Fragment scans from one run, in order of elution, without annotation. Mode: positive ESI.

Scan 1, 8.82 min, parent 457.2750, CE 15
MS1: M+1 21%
81.069 24
82.073 29
95.082 17
105.071 36
107.088 16
117.071 26
119.085 44
131.085 17
132.068 27
133.071 16
140.070 20
149.072 23
155.088 20
163.145 21
165.049 255
167.049 23
174.103 27
177.169 16
183.120 18
192.112 23
232.106 28
295.228 23
298.987 18
313.273 194
401.281 28
439.240 30
447.091 23
457.274 999

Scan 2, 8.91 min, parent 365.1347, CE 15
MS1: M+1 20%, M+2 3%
81.071 271
89.038 370
91.056 271
144.095 423
156.070 525
165.049 322
175.147 728
181.128 779
197.079 440
203.173 406
237.122 254
242.161 643
262.016 305
265.276 254
281.075 372
292.329 457
297.159 474
320.049 711
347.256 999
359.177 339
365.134 796

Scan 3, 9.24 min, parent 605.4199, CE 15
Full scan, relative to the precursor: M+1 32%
86.097 63
104.107 13
125.001 56
184.074 443
185.078 13
465.319 23
605.420 999

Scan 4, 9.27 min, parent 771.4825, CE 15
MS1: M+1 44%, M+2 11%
86.097 54
125.001 28
147.098 7
184.073 328
185.077 12
186.083 11
287.145 7
313.270 8
342.300 21
342.310 16
419.225 15
504.547 9
561.894 8
627.536 18
628.530 23
628.545 18
629.541 99
630.536 10
630.552 35
631.559 30
632.429 9
648.506 22
680.758 11
685.370 10
740.450 11
750.865 12
756.720 8
771.483 999

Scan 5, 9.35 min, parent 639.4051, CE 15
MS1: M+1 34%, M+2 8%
86.097 137
125.000 92
157.101 19
184.074 900
185.076 65
282.109 19
283.022 72
325.209 24
341.305 19
361.267 24
382.198 23
459.304 193
460.301 26
460.313 26
541.678 18
544.662 19
553.295 50
575.349 20
583.296 170
583.307 70
608.861 23
623.230 19
639.403 999

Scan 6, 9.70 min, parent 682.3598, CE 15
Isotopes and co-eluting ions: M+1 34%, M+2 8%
89.061 210
105.071 98
169.103 89
184.074 352
297.279 744
311.295 999
312.295 163
337.023 95
337.273 559
498.501 116
499.340 167
501.327 112
501.343 139
501.354 650
542.395 135
581.245 254
623.326 119
625.300 131
625.312 279
625.338 176
625.352 359
626.337 98
627.319 94
635.914 245
637.294 121
637.302 310
639.295 105
682.357 124

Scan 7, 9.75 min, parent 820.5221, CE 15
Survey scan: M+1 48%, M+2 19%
86.097 84
125.001 30
166.063 16
184.073 534
185.076 31
185.080 16
186.077 13
313.277 19
599.504 14
637.453 62
638.462 42
761.449 532
762.452 269
763.435 24
763.448 44
763.462 54
764.447 24
820.524 999

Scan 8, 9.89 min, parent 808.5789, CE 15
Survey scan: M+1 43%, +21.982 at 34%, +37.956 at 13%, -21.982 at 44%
86.097 107
125.000 59
146.982 90
184.073 999
185.076 59
601.514 31
602.519 98
603.525 29
623.497 103
624.501 386
625.507 213
626.513 61
626.585 21
627.527 56
629.432 21
747.489 50
748.492 251
749.498 177
750.509 37
750.569 23
751.511 26
806.559 53
808.576 714

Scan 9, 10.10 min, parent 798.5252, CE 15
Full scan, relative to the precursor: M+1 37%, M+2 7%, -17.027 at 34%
86.097 71
113.063 53
146.982 40
184.074 242
310.311 52
315.212 30
340.323 65
390.060 40
551.495 33
575.491 40
576.489 34
576.500 39
577.500 66
577.521 44
605.894 68
613.459 40
615.453 94
616.489 34
737.454 120
738.452 945
739.422 43
739.452 660
740.432 51
740.453 140
769.464 55
796.515 144
796.541 31
798.526 999

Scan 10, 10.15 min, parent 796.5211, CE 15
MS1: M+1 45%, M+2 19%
86.098 18
149.130 12
162.957 21
184.072 71
184.076 29
515.133 13
575.496 23
575.506 12
613.459 46
632.887 12
737.447 566
738.442 127
738.457 179
739.451 117
758.574 35
759.574 27
760.564 17
780.549 25
781.557 24
796.519 999

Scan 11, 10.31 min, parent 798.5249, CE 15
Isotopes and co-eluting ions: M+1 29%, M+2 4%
86.097 21
162.955 26
184.072 35
575.492 22
575.512 17
576.502 42
614.445 19
614.459 35
615.468 19
737.442 92
738.452 812
739.450 410
740.449 147
740.468 26
796.511 42
796.528 61
798.525 999

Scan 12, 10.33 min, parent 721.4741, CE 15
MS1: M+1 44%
91.055 48
121.100 22
146.980 96
161.134 31
465.235 40
575.499 118
575.509 100
576.511 91
577.504 25
596.582 19
597.444 23
597.481 956
598.487 401
599.481 55
600.482 23
665.222 22
721.472 999

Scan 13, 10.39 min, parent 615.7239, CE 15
164.035 312
177.114 370
191.142 342
202.173 246
223.054 246
229.996 205
250.253 999
262.252 301
341.977 260
352.315 205
355.070 410
377.698 246
389.740 410
390.115 260
430.388 205
442.109 630
462.363 233
485.704 260
494.139 246
531.451 684
538.087 424
542.338 260
570.270 383
591.848 356
613.326 219

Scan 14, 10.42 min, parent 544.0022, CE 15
183.849 40
229.968 22
278.052 32
287.143 29
294.090 23
301.208 29
310.313 56
320.204 29
326.060 24
333.180 23
336.317 26
343.742 25
414.326 42
428.105 33
436.468 42
437.950 26
456.870 35
459.865 49
464.827 29
494.897 24
504.944 23
510.570 99
510.717 43
520.819 47
526.159 27
531.252 43
535.373 25
544.000 999

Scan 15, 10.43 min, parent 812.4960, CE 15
86.095 32
124.999 75
146.981 25
184.073 999
184.208 21
185.077 27
448.775 21
460.247 20
625.481 22
667.489 22
671.492 28
745.436 22
762.781 29
768.960 27
769.467 50
780.551 25
781.546 42
812.493 424

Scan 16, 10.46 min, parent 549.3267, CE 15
60.080 226
98.981 444
98.985 310
104.105 367
121.015 583
125.003 225
184.069 337
184.075 875
185.072 297
201.051 440
229.143 226
295.108 166
310.313 999
331.175 773
404.234 178
427.366 226
468.736 321
504.243 178
506.445 226
508.793 547
526.675 440
534.383 237
534.392 353
534.403 226
549.329 238

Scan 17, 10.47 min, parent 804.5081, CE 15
146.981 179
184.074 678
247.240 52
265.250 116
266.286 45
303.169 48
465.232 100
531.054 52
592.109 49
597.497 59
601.507 201
602.515 72
621.438 52
621.476 122
622.493 60
623.498 999
624.490 51
624.502 161
645.833 51
661.538 43
685.431 68
717.491 43
745.473 91
747.496 291
748.464 74
748.490 156
748.506 64
780.550 112

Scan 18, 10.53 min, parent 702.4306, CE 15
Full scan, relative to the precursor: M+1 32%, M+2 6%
86.098 138
104.107 27
125.001 74
184.072 999
185.072 54
185.078 52
185.236 21
306.271 22
311.313 76
349.179 30
362.933 32
455.176 35
477.285 38
524.357 41
577.370 27
603.871 50
631.534 24
661.578 36
670.484 50

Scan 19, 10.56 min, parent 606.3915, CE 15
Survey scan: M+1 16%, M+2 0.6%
96.991 17
214.124 13
309.037 15
336.785 21
355.320 13
380.959 18
383.689 18
402.195 14
422.256 18
427.116 14
429.336 16
441.858 19
471.270 14
486.291 15
496.559 25
500.033 16
529.667 15
531.559 12
538.152 15
575.790 14
577.196 12
582.683 14
588.086 18
588.197 14
589.819 17
591.827 13
604.785 20
606.391 999

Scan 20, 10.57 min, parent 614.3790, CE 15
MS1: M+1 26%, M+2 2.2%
108.044 157
156.090 67
177.109 80
183.116 48
224.741 82
229.114 128
261.071 36
278.118 43
285.223 106
369.293 65
382.448 80
407.103 67
420.182 39
437.236 80
438.165 60
442.481 55
447.339 46
458.512 75
538.792 41
546.418 46
554.815 43
555.274 48
557.302 116
561.844 63
573.368 48
590.114 58
605.658 58
614.380 999

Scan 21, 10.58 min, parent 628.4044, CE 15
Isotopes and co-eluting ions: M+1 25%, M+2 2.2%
66.024 361
81.067 298
133.089 221
179.029 376
199.146 545
201.163 195
262.239 246
277.142 260
293.212 195
424.387 519
486.241 195
497.903 298
512.470 195
553.998 350
555.029 285
563.304 402
571.461 195
624.562 311
626.879 324
628.409 999

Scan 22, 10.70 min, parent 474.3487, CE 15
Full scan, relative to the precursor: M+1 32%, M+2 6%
90.986 23
118.971 21
242.916 39
310.310 999
310.924 23
311.313 154
382.136 30

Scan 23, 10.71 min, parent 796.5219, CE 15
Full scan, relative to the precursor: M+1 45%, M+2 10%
86.097 44
124.999 55
184.074 609
185.075 43
214.194 22
327.158 26
371.172 32
422.430 33
575.487 24
575.506 100
587.152 48
613.458 54
615.446 24
615.459 21
673.525 30
675.507 28
737.437 237
737.456 256
738.413 29
738.446 186
738.460 107
739.100 24
739.453 36
741.825 26
751.919 22
773.979 28
780.539 22
796.519 999

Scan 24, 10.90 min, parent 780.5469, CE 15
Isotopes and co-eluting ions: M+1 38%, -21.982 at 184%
123.116 20
125.002 15
146.982 142
184.072 114
184.077 74
394.356 18
415.220 13
442.241 14
465.225 33
465.236 45
466.240 38
575.492 77
575.507 132
576.488 18
576.506 46
597.483 514
598.483 240
599.490 53
599.507 17
600.498 17
601.398 16
721.473 506
722.477 158
723.474 22
723.489 20
724.488 27
725.049 16
780.545 999

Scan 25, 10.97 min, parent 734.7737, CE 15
184.071 84
194.066 80
199.934 56
361.281 58
401.770 72
435.055 62
475.774 60
594.382 80
632.430 74
636.928 58
647.363 76
656.044 72
661.146 68
671.194 80
687.572 92
688.489 58
701.727 188
707.852 72
711.881 96
712.843 132
715.068 122
715.438 92
715.477 62
715.784 82
723.679 144
725.076 72
731.851 70
734.774 999

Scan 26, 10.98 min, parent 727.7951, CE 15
177.109 452
341.977 487
397.349 508
485.491 357
544.328 422
571.879 357
573.837 422
587.489 368
599.519 530
637.060 368
641.415 498
659.477 422
659.496 433
664.315 974
679.319 541
685.757 519
686.069 552
686.426 368
686.462 714
693.373 671
700.105 552
700.759 476
705.431 999
705.770 574
706.101 498
706.435 649
706.900 811
711.784 357

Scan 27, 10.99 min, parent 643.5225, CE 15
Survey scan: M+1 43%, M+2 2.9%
89.058 43
131.069 50
262.251 150
264.269 55
264.750 38
321.243 30
325.276 36
340.293 25
364.758 38
368.961 27
371.174 35
371.320 35
388.425 24
402.976 43
419.211 37
449.328 26
486.024 29
490.838 26
499.355 24
506.160 53
512.770 24
572.339 56
600.429 28
610.598 65
615.856 42
627.427 45
635.277 33
643.523 999

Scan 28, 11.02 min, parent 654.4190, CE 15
87.043 460
89.060 563
223.054 444
233.018 523
242.102 476
291.756 412
304.212 602
331.716 587
340.745 373
347.724 484
458.325 436
502.552 611
519.517 396
538.447 476
545.545 428
548.108 389
556.974 389
561.696 634
563.272 579
569.078 404
576.369 380
589.479 682
611.479 452
626.342 444
632.804 436
638.490 999
643.542 626
646.219 516

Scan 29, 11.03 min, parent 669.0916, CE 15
78.940 437
81.033 419
156.116 375
202.118 419
283.265 366
382.111 348
399.236 401
407.370 339
423.077 473
426.758 562
532.356 446
551.806 357
575.095 562
579.610 526
586.025 999
601.146 366
608.202 544
619.841 508
626.366 624
628.032 615
635.867 535
641.392 535
641.706 473
641.735 615
644.265 410
646.720 473
647.066 401
647.392 838

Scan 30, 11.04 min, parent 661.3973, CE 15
81.058 54
83.088 96
102.070 32
107.051 40
309.280 31
311.754 48
377.222 34
384.150 31
436.695 37
450.241 34
493.256 32
541.403 32
557.973 31
560.302 47
571.101 37
598.132 31
617.701 34
618.041 39
624.684 35
634.774 32
638.038 67
641.394 34
641.410 38
641.726 41
641.739 56
642.068 63
643.236 63
661.396 999

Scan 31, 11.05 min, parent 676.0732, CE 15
63.947 156
111.068 184
184.075 229
186.076 324
264.311 234
269.226 145
321.306 145
330.212 217
354.233 139
365.219 379
377.264 190
490.661 178
516.672 173
521.602 184
572.203 190
616.421 145
617.384 491
617.716 441
626.738 156
633.825 173
640.718 457
647.385 368
647.718 335
653.389 374
656.067 178
657.074 256
676.067 999
676.082 549

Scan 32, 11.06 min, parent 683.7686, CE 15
145.088 87
247.092 151
257.134 71
283.111 121
313.216 121
313.276 230
345.107 90
348.075 60
424.364 68
452.666 90
497.192 72
502.337 72
519.973 98
551.606 68
565.513 57
608.316 124
617.508 999
618.518 102
623.028 170
625.294 113
648.345 57
660.254 136
661.406 143
671.970 113
682.066 98

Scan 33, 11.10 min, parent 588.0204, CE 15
51.001 188
195.878 135
245.271 118
256.868 107
257.137 124
266.231 121
281.001 281
324.965 118
389.986 124
398.931 107
399.307 110
403.236 124
432.157 121
455.329 135
480.243 112
495.749 110
522.784 224
535.074 124
535.555 146
539.609 143
565.474 110
568.019 258
568.359 653
568.689 331
569.029 236
577.052 126
588.013 394
588.024 999

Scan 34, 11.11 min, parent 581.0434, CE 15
95.084 464
179.891 410
211.124 419
223.135 437
267.180 419
331.178 390
333.187 616
333.193 437
377.205 358
377.216 630
411.371 437
425.409 321
461.078 357
489.962 705
502.253 375
508.892 348
530.367 598
535.469 419
547.717 348
559.011 758
561.819 490
561.988 500
563.420 384
564.338 375
569.298 375
572.344 330
574.863 500
578.169 999

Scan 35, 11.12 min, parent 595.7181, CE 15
133.087 193
144.079 153
166.089 213
177.047 186
313.275 186
320.742 246
356.374 253
377.982 293
412.184 240
417.963 226
427.723 200
427.920 260
435.215 233
465.709 160
501.411 293
513.522 166
519.263 160
529.191 193
541.132 340
552.181 220
568.008 373
568.028 280
569.029 386
569.467 846
572.688 306
573.184 313
573.349 999
574.013 633

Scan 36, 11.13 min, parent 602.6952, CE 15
192.989 230
229.005 128
241.160 218
256.177 237
258.164 90
263.242 128
301.212 192
347.180 173
377.209 128
419.786 301
424.057 135
424.364 211
506.386 96
555.290 147
568.299 224
579.658 96
582.690 999
584.577 128

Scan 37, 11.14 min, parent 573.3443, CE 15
140.986 187
173.100 269
192.146 292
257.189 234
275.197 339
329.190 280
359.211 304
420.207 164
455.325 234
463.250 269
474.714 222
486.431 222
511.340 386
515.301 526
541.591 292
546.306 234
553.339 630
553.354 999
554.015 584
555.436 210
570.941 409
573.343 549

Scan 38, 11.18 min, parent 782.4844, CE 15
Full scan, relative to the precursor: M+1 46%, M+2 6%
86.097 24
125.001 31
184.073 290
185.077 10
265.906 8
469.551 7
598.477 8
598.497 10
630.111 7
688.165 7
723.777 9
752.476 7
780.545 8
782.485 999

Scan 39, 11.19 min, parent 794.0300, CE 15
184.073 538
184.078 156
253.290 61
393.183 73
439.758 70
569.970 57
611.464 93
612.464 75
613.476 172
614.103 63
633.084 67
652.533 92
725.547 66
736.570 54
737.449 238
738.447 97
752.480 606
752.992 239
753.477 104
753.495 257
760.467 994
760.971 999
761.463 217
761.486 574
761.959 93
761.977 78
787.258 105
794.029 204

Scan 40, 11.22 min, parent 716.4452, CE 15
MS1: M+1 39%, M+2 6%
187.778 5
434.286 5
439.974 6
487.384 5
576.505 9
686.437 13
686.953 6
697.958 6
701.334 6
705.745 6
716.445 999

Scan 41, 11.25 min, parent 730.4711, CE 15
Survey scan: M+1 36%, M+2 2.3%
135.006 67
184.074 124
362.148 48
422.331 55
423.275 43
514.181 41
526.290 41
528.784 59
549.582 60
567.877 84
579.927 52
590.366 48
595.194 59
605.410 87
629.471 52
664.425 172
665.430 59
693.614 53
695.174 100
695.426 171
695.451 50
696.437 57
713.456 64
716.173 44
720.876 41
722.352 68
728.538 52
730.474 999

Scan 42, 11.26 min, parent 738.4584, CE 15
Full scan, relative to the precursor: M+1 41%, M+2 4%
127.075 60
145.102 223
198.144 117
313.267 71
313.281 83
361.265 55
432.174 60
449.301 55
463.279 69
536.238 55
551.366 60
560.334 53
575.458 53
597.487 138
598.470 70
599.496 999
599.507 284
600.496 224
600.506 127
661.370 60
672.419 51
694.690 53
694.937 260
698.480 57
702.050 103
705.421 80
708.452 92
738.453 515

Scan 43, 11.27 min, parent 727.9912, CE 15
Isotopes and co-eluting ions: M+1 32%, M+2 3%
166.093 254
175.068 160
205.123 610
243.118 554
359.215 526
381.069 272
385.108 319
421.231 169
448.314 188
513.367 291
532.331 235
542.485 178
597.326 413
642.916 582
655.439 282
656.077 263
663.492 517
664.360 300
664.427 376
686.433 203
686.452 999
686.953 338
690.157 704
694.431 892
694.716 207
695.450 826
698.752 667
721.682 188

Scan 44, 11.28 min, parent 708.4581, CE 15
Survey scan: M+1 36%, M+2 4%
184.071 253
297.137 200
310.307 211
327.076 200
352.925 211
369.342 432
383.144 348
421.196 169
449.490 327
469.947 169
489.198 316
495.259 533
495.269 558
495.658 169
552.325 337
558.358 559
607.389 390
608.394 200
609.322 190
642.405 506
648.503 232
663.446 744
664.922 243
665.443 496
666.943 190
674.416 359
677.388 327
708.466 999

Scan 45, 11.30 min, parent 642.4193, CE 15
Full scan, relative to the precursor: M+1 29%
60.088 11
89.062 8
155.147 9
202.088 17
249.962 13
307.162 15
313.093 11
332.318 11
342.065 10
363.051 10
379.049 9
401.493 18
407.733 10
423.824 9
427.827 10
436.775 16
446.884 11
464.417 8
492.559 8
514.343 13
538.271 9
538.846 10
583.058 10
597.289 29
597.788 15
621.126 14
628.895 16
642.420 999

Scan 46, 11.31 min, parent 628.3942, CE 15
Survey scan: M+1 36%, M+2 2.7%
87.042 17
126.061 11
156.989 10
167.977 13
170.917 13
178.901 10
223.158 9
249.183 11
267.267 17
293.210 9
304.023 9
341.885 11
373.194 16
406.360 11
419.857 13
423.309 12
425.796 11
455.266 12
473.938 13
482.188 19
523.810 18
563.527 16
569.914 10
581.689 11
590.663 11
606.427 12
613.188 11
628.395 999

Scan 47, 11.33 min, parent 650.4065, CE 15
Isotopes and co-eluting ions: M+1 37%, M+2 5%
74.892 138
129.068 109
135.114 130
138.094 138
156.093 116
279.236 239
313.751 166
326.127 319
343.850 123
357.065 239
401.966 203
439.012 485
527.036 166
560.812 333
578.172 275
615.377 188
650.403 999

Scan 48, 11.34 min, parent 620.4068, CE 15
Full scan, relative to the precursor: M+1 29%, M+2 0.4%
119.085 60
177.165 49
192.950 40
227.202 32
255.170 57
262.246 81
262.253 180
263.258 97
263.913 60
264.268 140
265.265 58
265.271 143
313.159 42
364.903 29
445.276 31
451.523 65
491.353 39
499.099 29
507.281 28
522.056 31
526.703 28
549.127 43
577.374 51
584.569 40
585.659 29
587.618 36
600.605 31
620.407 999

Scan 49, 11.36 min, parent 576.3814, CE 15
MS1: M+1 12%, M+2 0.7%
107.079 20
189.057 18
194.948 20
210.224 26
241.301 34
246.813 18
264.270 51
264.276 17
272.267 17
273.103 21
275.772 21
278.971 26
287.832 20
313.914 25
324.699 29
331.151 22
408.997 21
417.162 17
419.694 23
430.164 29
450.433 17
460.465 23
485.822 18
520.729 18
551.790 17
562.409 29
563.770 18
576.382 999

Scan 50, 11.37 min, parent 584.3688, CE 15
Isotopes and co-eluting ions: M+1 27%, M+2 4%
242.742 127
253.254 145
283.207 83
285.223 92
298.777 162
331.175 118
373.872 574
393.301 88
393.978 79
399.893 162
400.396 96
415.977 241
453.108 83
471.555 329
478.772 149
478.805 197
483.294 96
495.424 83
516.571 237
523.295 123
528.332 92
528.407 105
550.713 364
552.803 166
563.869 88
567.860 101
572.223 136
584.368 999

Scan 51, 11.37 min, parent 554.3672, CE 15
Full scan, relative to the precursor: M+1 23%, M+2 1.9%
81.066 19
105.071 18
120.089 29
128.061 16
137.045 15
178.168 17
189.156 15
261.148 37
282.189 21
376.284 23
401.217 24
419.220 16
434.527 16
445.403 18
454.669 19
460.882 15
463.241 21
466.981 21
468.964 26
474.370 22
479.779 19
482.845 24
499.246 26
510.198 20
538.285 15
546.975 17
550.470 15
554.366 999

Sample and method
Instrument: Waters SYNAPT G2-S
